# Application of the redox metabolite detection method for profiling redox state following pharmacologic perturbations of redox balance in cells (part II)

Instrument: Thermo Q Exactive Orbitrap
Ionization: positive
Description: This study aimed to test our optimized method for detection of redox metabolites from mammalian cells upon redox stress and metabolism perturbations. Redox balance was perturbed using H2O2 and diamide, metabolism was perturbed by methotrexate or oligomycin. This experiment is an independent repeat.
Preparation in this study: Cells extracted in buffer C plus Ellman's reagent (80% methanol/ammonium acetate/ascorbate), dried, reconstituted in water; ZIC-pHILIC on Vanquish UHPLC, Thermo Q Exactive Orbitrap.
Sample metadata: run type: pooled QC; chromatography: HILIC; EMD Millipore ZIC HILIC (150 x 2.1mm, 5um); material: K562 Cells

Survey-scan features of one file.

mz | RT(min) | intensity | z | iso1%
186.944 | 10.57 | 6.5e4 | - | -
213.015 | 10.57 | 5.3e4 | - | -
252.992 | 10.57 | 4.8e4 | - | -
122.006 | 10.57 | 4.8e4 | - | -
97.028 | 10.57 | 4.7e4 | - | -
177.091 | 10.57 | 4.3e4 | - | -
111.117 | 10.57 | 3.6e4 | - | -
171.099 | 10.61 | 5.3e4 | - | -
156.138 | 10.61 | 4.4e4 | - | -
177.148 | 10.61 | 3.9e4 | - | -
213.159 | 10.61 | 3.9e4 | - | -
164.930 | 10.64 | 1.3e5 | - | -
305.000 | 10.64 | 8.9e4 | - | -
123.117 | 10.64 | 6.5e4 | - | -
184.064 | 10.64 | 5.7e4 | - | -
275.934 | 10.64 | 5.7e4 | - | -
144.138 | 10.64 | 4.6e4 | - | -
276.154 | 10.64 | 4.3e4 | - | -
174.992 | 10.64 | 4.2e4 | - | -
213.094 | 10.64 | 3.9e4 | - | -
262.906 | 10.68 | 2.9e5 | - | -
203.006 | 10.68 | 2.7e5 | - | -
218.124 | 10.68 | 1.1e5 | - | -
379.915 | 10.68 | 1.0e5 | - | -
218.984 | 10.68 | 9.8e4 | - | -
300.983 | 10.68 | 8.0e4 | - | -
209.059 | 10.68 | 7.3e4 | - | -
354.866 | 10.68 | 6.2e4 | - | -
179.990 | 10.68 | 6.2e4 | - | -
221.076 | 10.68 | 5.9e4 | - | -
259.956 | 10.68 | 5.7e4 | - | -
300.891 | 10.68 | 5.0e4 | - | -
105.104 | 10.68 | 4.5e4 | - | -
304.031 | 10.68 | 4.5e4 | - | -
161.980 | 10.68 | 4.3e4 | - | -
123.091 | 10.68 | 4.1e4 | - | -
335.073 | 10.71 | 4.2e5 | 1 | 13
458.847 | 10.71 | 2.0e5 | - | -
357.933 | 10.71 | 1.5e5 | - | -
357.055 | 10.71 | 1.2e5 | - | -
